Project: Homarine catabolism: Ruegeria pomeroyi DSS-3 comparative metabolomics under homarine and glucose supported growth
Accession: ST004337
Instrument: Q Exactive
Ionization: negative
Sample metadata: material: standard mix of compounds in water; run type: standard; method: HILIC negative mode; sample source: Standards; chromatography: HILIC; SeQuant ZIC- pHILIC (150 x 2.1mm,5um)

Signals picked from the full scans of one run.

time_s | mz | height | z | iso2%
351 | 110.035 | 4.3e5 | - | -
352 | 73.028 | 1.8e6 | - | -
358 | 82.040 | 5.8e5 | - | -
359 | 106.040 | 7.6e6 | - | -
359 | 107.035 | 1.5e6 | - | -
359 | 132.056 | 1.1e6 | - | -
359 | 92.024 | 6.2e5 | - | -
359 | 120.056 | 5.3e5 | - | -
359 | 133.051 | 5.1e5 | - | -
359 | 136.051 | 4.4e5 | - | -
360 | 61.987 | 2.5e6 | - | -
361 | 101.023 | 3.7e8 | 1 | 1
361 | 81.045 | 1.4e6 | - | -
363 | 73.028 | 2.1e6 | - | -
363 | 83.013 | 1.7e6 | - | -
365 | 86.024 | 5.0e5 | - | -
366 | 172.957 | 4.5e5 | - | -
367 | 101.042 | 5.0e5 | - | -
368 | 100.039 | 5.6e5 | - | -
371 | 75.008 | 2.5e6 | - | -
371 | 81.045 | 1.4e6 | - | -
371 | 107.035 | 1.1e6 | - | -
371 | 65.013 | 6.1e5 | - | -
371 | 82.040 | 5.4e5 | - | -
372 | 103.028 | 2.4e6 | - | -
373 | 83.024 | 2.1e6 | - | -
373 | 117.018 | 1.2e6 | - | -
373 | 65.997 | 5.6e5 | - | -
374 | 80.964 | 7.0e5 | - | -
376 | 214.070 | 1.8e6 | - | -
379 | 61.987 | 2.7e6 | - | -
384 | 75.008 | 2.2e6 | - | -
385 | 62.996 | 4.3e6 | - | -
390 | 81.045 | 1.3e6 | - | -
391 | 106.040 | 5.4e6 | - | -
391 | 83.024 | 1.9e6 | - | -
391 | 107.035 | 1.1e6 | - | -
391 | 65.013 | 5.0e5 | - | -
391 | 82.040 | 4.8e5 | - | -
400 | 166.053 | 1.4e6 | 1 | -
402 | 61.987 | 2.2e6 | - | -
418 | 111.019 | 6.2e6 | - | -
419 | 155.009 | 1.0e7 | - | -
421 | 102.027 | 1.8e6 | - | -
424 | 172.007 | 9.0e6 | 1 | 5
425 | 61.987 | 1.4e6 | - | -
436 | 103.039 | 4.8e7 | 1 | 1
436 | 128.034 | 6.2e6 | - | -
437 | 106.040 | 5.3e6 | 1 | -
437 | 85.028 | 2.1e6 | 1 | -
437 | 83.024 | 1.7e6 | - | -
437 | 107.035 | 1.4e6 | - | -
437 | 109.040 | 1.1e6 | - | -
437 | 81.045 | 9.4e5 | - | -
437 | 244.049 | 8.5e5 | 1 | -
437 | 91.029 | 7.6e5 | - | -
437 | 145.051 | 6.5e5 | - | -
437 | 65.013 | 5.7e5 | - | -
437 | 82.040 | 5.4e5 | - | -
437 | 92.024 | 4.5e5 | - | -
438 | 122.975 | 1.1e6 | - | -
440 | 182.049 | 2.3e6 | 1 | -
440 | 95.951 | 7.3e5 | - | -
448 | 61.987 | 1.5e6 | - | -
450 | 148.043 | 1.0e6 | - | -
454 | 146.045 | 3.3e6 | 1 | -
455 | 130.086 | 1.6e6 | 1 | -
455 | 61.987 | 1.5e6 | - | -
457 | 83.024 | 1.0e6 | - | -
459 | 61.987 | 1.4e6 | - | -
465 | 89.023 | 4.7e5 | - | -
468 | 78.918 | 5.0e5 | - | -
473 | 83.024 | 9.2e5 | - | -
476 | 267.073 | 5.1e6 | 1 | 2
476 | 135.030 | 5.8e5 | 1 | -
477 | 109.040 | 8.4e5 | 1 | -
477 | 132.056 | 7.5e5 | - | -
478 | 80.916 | 2.9e6 | - | -
478 | 78.918 | 2.3e6 | - | -
483 | 61.987 | 1.4e6 | - | -
487 | 137.035 | 6.4e6 | 1 | -
487 | 93.045 | 3.8e6 | - | -
487 | 61.987 | 1.7e6 | - | -
488 | 116.927 | 4.5e5 | - | -
491 | 61.995 | 3.2e6 | - | -
494 | 61.987 | 1.6e6 | - | -
497 | 61.995 | 3.1e6 | - | -
498 | 61.987 | 1.4e6 | - | -
509 | 61.987 | 1.5e6 | - | -
510 | 61.995 | 3.4e6 | - | -
510 | 83.024 | 8.4e5 | - | -
510 | 289.093 | 7.7e5 | 1 | -
513 | 116.047 | 4.5e5 | - | -
514 | 233.103 | 1.6e6 | 1 | -
518 | 146.081 | 1.2e6 | - | -
519 | 116.071 | 7.6e5 | 1 | -
525 | 61.995 | 3.4e6 | - | -
527 | 61.995 | 2.9e6 | - | -
531 | 61.995 | 3.1e6 | - | -
537 | 62.996 | 2.8e6 | - | -
537 | 71.013 | 6.2e5 | - | -
538 | 61.987 | 1.3e6 | - | -
538 | 61.995 | 2.9e6 | - | -
538 | 230.103 | 4.6e5 | 1 | -
541 | 62.996 | 2.7e6 | - | -
542 | 128.071 | 7.2e5 | 1 | -
549 | 76.969 | 6.6e5 | - | -
550 | 180.066 | 2.0e6 | 1 | -
553 | 107.035 | 1.5e6 | - | -
553 | 83.024 | 1.5e6 | - | -
553 | 132.056 | 9.2e5 | - | -
553 | 145.051 | 7.9e5 | - | -
553 | 65.013 | 5.5e5 | - | -
553 | 82.040 | 4.6e5 | - | -
556 | 80.964 | 6.8e5 | - | -
557 | 61.995 | 4.1e6 | - | -
557 | 62.996 | 3.4e6 | - | -
559 | 61.987 | 2.1e6 | - | -
559 | 74.993 | 9.0e5 | - | -
561 | 114.055 | 5.5e5 | 1 | -
563 | 187.108 | 6.3e6 | - | -
564 | 61.995 | 3.7e6 | - | -
565 | 62.996 | 3.2e6 | - | -
566 | 61.995 | 3.8e6 | - | -
566 | 164.038 | 1.7e6 | - | -
567 | 219.087 | 4.6e6 | 1 | -
567 | 188.111 | 6.2e5 | 1 | -
570 | 61.995 | 3.6e6 | - | -
571 | 132.056 | 6.6e5 | - | -
574 | 61.995 | 3.3e6 | - | -
580 | 172.957 | 1.3e6 | - | -
580 | 61.987 | 1.2e6 | - | -
580 | 154.946 | 4.6e5 | - | -
587 | 61.987 | 1.4e6 | - | -
591 | 85.028 | 9.1e5 | - | -
592 | 106.040 | 5.1e6 | - | -
592 | 83.024 | 1.8e6 | - | -
592 | 107.035 | 1.6e6 | - | -
592 | 109.039 | 1.4e6 | 1 | -
592 | 132.056 | 9.5e5 | - | -
592 | 81.045 | 8.5e5 | - | -
592 | 145.051 | 7.9e5 | - | -
592 | 91.029 | 7.7e5 | 1 | -
592 | 65.013 | 6.5e5 | - | -
592 | 82.029 | 6.5e5 | - | -
592 | 92.024 | 5.9e5 | - | -
592 | 68.013 | 5.3e5 | - | -
592 | 136.051 | 5.1e5 | - | -
592 | 82.040 | 5.1e5 | - | -
592 | 121.051 | 4.5e5 | - | -
593 | 103.039 | 1.3e7 | 1 | 3
593 | 117.018 | 3.4e6 | 1 | -
593 | 203.056 | 2.2e6 | 1 | -
593 | 73.028 | 5.0e5 | - | -
594 | 160.061 | 4.1e6 | 1 | 4
594 | 383.114 | 2.3e6 | 1 | 4
594 | 109.039 | 7.5e5 | - | -
594 | 120.056 | 4.7e5 | - | -
595 | 142.050 | 8.2e5 | - | -
596 | 61.995 | 4.5e6 | - | -
598 | 83.024 | 8.1e5 | - | -
607 | 81.045 | 6.3e5 | - | -
612 | 157.036 | 1.1e6 | 1 | -
613 | 61.987 | 1.2e6 | - | -
616 | 61.995 | 3.7e6 | - | -
623 | 61.987 | 1.3e6 | - | -
625 | 118.050 | 1.4e6 | 1 | -
631 | 61.987 | 1.4e6 | - | -
631 | 109.040 | 1.0e6 | - | -
631 | 132.056 | 8.4e5 | - | -
637 | 61.987 | 1.3e6 | - | -
639 | 187.061 | 1.5e6 | - | -
639 | 117.018 | 4.7e5 | - | -
640 | 288.120 | 2.7e6 | 1 | -
640 | 61.987 | 1.4e6 | - | -
640 | 80.964 | 4.8e5 | - | -
648 | 81.045 | 6.5e5 | - | -
652 | 172.957 | 1.3e6 | - | -
652 | 76.969 | 6.7e5 | - | -
653 | 154.946 | 5.1e5 | - | -
654 | 94.989 | 7.4e5 | - | -
659 | 75.008 | 6.7e5 | - | -
661 | 173.045 | 2.3e6 | 1 | -
662 | 130.050 | 9.1e5 | 1 | -
667 | 76.969 | 6.1e5 | - | -
668 | 94.979 | 6.0e6 | - | -
669 | 80.964 | 4.9e5 | - | -
670 | 75.008 | 7.5e5 | - | -
672 | 61.987 | 1.3e6 | - | -
674 | 145.061 | 1.7e6 | 1 | -
674 | 80.964 | 5.9e5 | - | -
677 | 353.059 | 1.4e6 | 1 | -
677 | 318.096 | 1.1e6 | 1 | -
677 | 131.045 | 9.3e5 | 1 | -
677 | 171.006 | 8.0e5 | - | -
677 | 96.968 | 5.4e5 | - | -
679 | 88.039 | 6.0e5 | - | -
681 | 132.056 | 8.4e5 | - | -
681 | 91.029 | 6.1e5 | - | -
684 | 107.035 | 1.1e6 | 1 | -
684 | 109.040 | 9.0e5 | - | -
684 | 132.056 | 7.2e5 | 1 | -
684 | 81.045 | 6.4e5 | - | -
684 | 145.051 | 5.4e5 | - | -
690 | 74.993 | 5.9e5 | - | -
693 | 306.077 | 5.7e5 | 1 | -
695 | 76.969 | 5.5e5 | - | -
701 | 81.045 | 7.4e5 | 1 | -
704 | 146.045 | 1.3e6 | 1 | -
705 | 104.034 | 6.1e5 | 1 | -
713 | 341.109 | 3.9e6 | 1 | 3
717 | 61.987 | 1.2e6 | - | -
717 | 75.008 | 6.3e5 | - | -
723 | 166.028 | 4.4e6 | 1 | -
723 | 132.029 | 1.1e6 | 1 | -
727 | 83.024 | 8.6e5 | - | -
727 | 81.045 | 5.5e5 | - | -
732 | 131.082 | 9.9e5 | - | -
732 | 76.969 | 6.0e5 | - | -
732 | 267.048 | 9.0e5 | - | -
732 | 81.045 | 6.3e5 | - | -
733 | 174.088 | 9.4e5 | 1 | -
736 | 61.987 | 1.1e6 | - | -
736 | 239.016 | 6.5e5 | - | -
736 | 80.964 | 5.6e5 | - | -
739 | 74.993 | 8.9e5 | - | -
740 | 61.987 | 1.1e6 | - | -
742 | 117.018 | 6.7e7 | 1 | 1
742 | 73.028 | 4.6e6 | 1 | -
742 | 99.008 | 1.3e6 | - | -
743 | 75.008 | 8.7e5 | - | -
744 | 61.995 | 5.4e6 | - | -
744 | 62.996 | 4.5e6 | - | -
749 | 90.970 | 4.5e5 | - | -
749 | 107.035 | 1.1e6 | - | -
749 | 145.051 | 5.8e5 | 1 | -
752 | 145.013 | 2.6e6 | - | -
753 | 133.013 | 4.7e5 | - | -
761 | 80.964 | 5.6e5 | - | -
762 | 134.046 | 6.6e5 | - | -
763 | 109.040 | 8.0e5 | - | -
763 | 83.024 | 7.7e5 | - | -
771 | 291.109 | 9.2e5 | 1 | -
776 | 115.002 | 1.3e6 | 1 | -
778 | 133.013 | 9.1e6 | 1 | 1
778 | 75.008 | 6.0e5 | - | -
782 | 305.088 | 1.9e6 | 1 | -
782 | 259.022 | 7.0e5 | 1 | -
790 | 61.995 | 2.9e6 | - | -
806 | 80.964 | 6.2e5 | - | -
807 | 289.115 | 9.3e5 | - | -
808 | 109.040 | 6.5e5 | 1 | -
814 | 80.964 | 4.7e5 | - | -
818 | 75.008 | 4.7e5 | - | -
822 | 61.995 | 3.1e6 | - | -
825 | 90.970 | 5.6e5 | - | -
826 | 109.039 | 6.6e5 | - | -
826 | 81.045 | 6.0e5 | - | -
828 | 75.008 | 4.5e5 | - | -
832 | 61.995 | 3.3e6 | - | -
833 | 132.056 | 6.6e5 | - | -
834 | 90.970 | 5.2e5 | - | -
835 | 61.995 | 3.4e6 | - | -
837 | 80.964 | 4.8e5 | - | -
837 | 75.007 | 4.7e5 | - | -
844 | 61.987 | 9.8e5 | - | -
844 | 88.987 | 5.5e5 | - | -
851 | 174.937 | 9.1e5 | - | -
854 | 96.959 | 4.2e7 | 1 | 4
854 | 194.927 | 7.9e6 | - | -
854 | 88.987 | 1.0e6 | - | -
854 | 196.923 | 7.3e5 | - | -
855 | 75.008 | 6.8e5 | - | -
855 | 117.018 | 4.4e5 | - | -
855 | 61.995 | 6.0e6 | - | -
855 | 62.996 | 4.7e6 | - | -
855 | 136.939 | 6.6e5 | 1 | -
856 | 65.013 | 9.5e5 | - | -
856 | 68.013 | 7.9e5 | - | -
856 | 81.045 | 7.5e5 | - | -
856 | 92.024 | 7.1e5 | - | -
856 | 82.029 | 7.1e5 | - | -
856 | 136.051 | 6.9e5 | - | -
856 | 148.051 | 6.3e5 | - | -
856 | 82.040 | 5.5e5 | - | -
856 | 66.009 | 5.4e5 | - | -
856 | 163.062 | 5.1e5 | - | -
857 | 106.040 | 6.2e6 | 1 | 2
857 | 134.035 | 4.6e5 | - | -
857 | 120.056 | 4.4e5 | - | -
858 | 107.035 | 2.1e6 | 1 | -
858 | 109.040 | 2.0e6 | 1 | -
858 | 83.024 | 1.8e6 | - | -
858 | 132.056 | 1.2e6 | - | -
858 | 145.051 | 1.0e6 | - | -
858 | 91.029 | 9.1e5 | - | -
858 | 80.964 | 6.0e5 | - | -
858 | 131.035 | 4.8e5 | - | -
858 | 122.035 | 4.5e5 | - | -
864 | 264.942 | 8.3e5 | - | -
864 | 166.974 | 5.9e5 | - | -
866 | 101.023 | 8.9e5 | - | -
867 | 61.987 | 9.1e5 | - | -
868 | 81.045 | 5.9e5 | - | -
869 | 109.040 | 1.3e6 | - | -
881 | 173.008 | 1.0e7 | 1 | 1
881 | 129.018 | 3.1e6 | - | -
882 | 111.008 | 8.4e5 | 1 | -
882 | 80.964 | 4.4e5 | - | -
883 | 85.028 | 1.4e6 | - | -
883 | 90.970 | 6.3e5 | - | -
887 | 132.056 | 1.2e6 | - | -
890 | 83.024 | 1.0e6 | - | -
891 | 132.056 | 7.9e5 | - | -
897 | 61.987 | 7.9e5 | - | -
897 | 80.964 | 5.6e5 | - | -
904 | 132.056 | 7.8e5 | - | -
904 | 82.029 | 4.8e5 | - | -
907 | 116.927 | 5.8e5 | - | -
909 | 81.045 | 5.5e5 | - | -
911 | 191.019 | 1.4e6 | 1 | -
917 | 132.056 | 7.6e5 | - | -
918 | 81.045 | 5.1e5 | 1 | -
918 | 75.007 | 4.5e5 | - | -
928 | 101.023 | 8.8e5 | - | -
929 | 132.056 | 9.7e5 | - | -
929 | 61.987 | 8.5e5 | - | -
929 | 80.964 | 7.9e5 | - | -
929 | 75.008 | 5.2e5 | - | -
930 | 90.970 | 7.1e5 | - | -
931 | 109.040 | 1.3e6 | - | -
931 | 83.024 | 1.2e6 | 1 | -
931 | 91.029 | 6.7e5 | 1 | -
931 | 81.045 | 5.6e5 | - | -
931 | 65.013 | 4.9e5 | - | -
931 | 82.029 | 4.8e5 | - | -
936 | 96.959 | 7.3e5 | - | -
937 | 101.023 | 8.8e5 | - | -
938 | 75.008 | 4.8e5 | - | -
940 | 96.959 | 6.3e5 | - | -
942 | 80.964 | 5.6e5 | - | -
942 | 81.045 | 5.1e5 | - | -
948 | 96.959 | 6.1e5 | - | -
949 | 83.024 | 1.1e6 | - | -
949 | 81.045 | 5.6e5 | - | -
950 | 107.035 | 7.2e5 | - | -
952 | 90.970 | 7.5e5 | - | -
956 | 116.927 | 7.5e5 | - | -
958 | 132.056 | 1.1e6 | 1 | -
958 | 116.927 | 7.2e5 | - | -
958 | 80.964 | 5.0e5 | - | -
959 | 83.024 | 1.6e6 | 1 | -
959 | 109.040 | 1.4e6 | - | -
959 | 91.029 | 8.0e5 | 1 | -
959 | 145.051 | 7.3e5 | - | -
959 | 81.045 | 6.8e5 | - | -
959 | 68.013 | 6.7e5 | - | -
959 | 65.013 | 6.2e5 | - | -
959 | 136.051 | 5.4e5 | - | -
959 | 92.024 | 5.1e5 | - | -
959 | 66.009 | 4.5e5 | - | -
959 | 75.008 | 4.3e5 | - | -
961 | 107.035 | 7.5e5 | - | -
968 | 96.959 | 4.9e5 | - | -
972 | 81.045 | 5.1e5 | - | -
976 | 101.023 | 7.6e5 | - | -
981 | 80.964 | 4.7e5 | - | -
982 | 83.024 | 8.6e5 | - | -
985 | 96.959 | 8.0e5 | - | -
986 | 116.927 | 6.4e5 | - | -
990 | 132.056 | 8.7e5 | - | -
991 | 91.029 | 6.8e5 | - | -
994 | 83.024 | 1.2e6 | - | -
994 | 81.045 | 5.4e5 | - | -
997 | 83.024 | 1.3e6 | 1 | -
999 | 81.045 | 5.4e5 | - | -
1001 | 132.056 | 7.5e5 | - | -
1004 | 81.045 | 5.2e5 | - | -
1009 | 132.056 | 7.8e5 | - | -
1019 | 83.024 | 9.9e5 | - | -
1021 | 132.056 | 8.0e5 | - | -
1028 | 61.987 | 1.7e6 | - | -
1028 | 96.959 | 7.6e5 | - | -
1028 | 81.045 | 4.8e5 | - | -
1032 | 80.964 | 5.0e5 | - | -
1033 | 107.035 | 1.6e6 | - | -
1033 | 109.040 | 1.4e6 | - | -
1033 | 83.024 | 1.4e6 | 1 | -
1033 | 132.056 | 8.8e5 | - | -
1038 | 112.984 | 4.5e5 | - | -
1039 | 107.035 | 7.2e5 | - | -
1039 | 80.964 | 5.6e5 | - | -
1053 | 81.045 | 4.4e5 | - | -
1056 | 80.964 | 4.4e5 | - | -
1057 | 83.024 | 8.7e5 | - | -
1058 | 61.987 | 6.6e5 | - | -
1063 | 101.023 | 7.9e5 | - | -
1063 | 61.987 | 6.9e5 | - | -
1063 | 112.984 | 5.0e5 | - | -
1064 | 132.056 | 7.7e5 | - | -
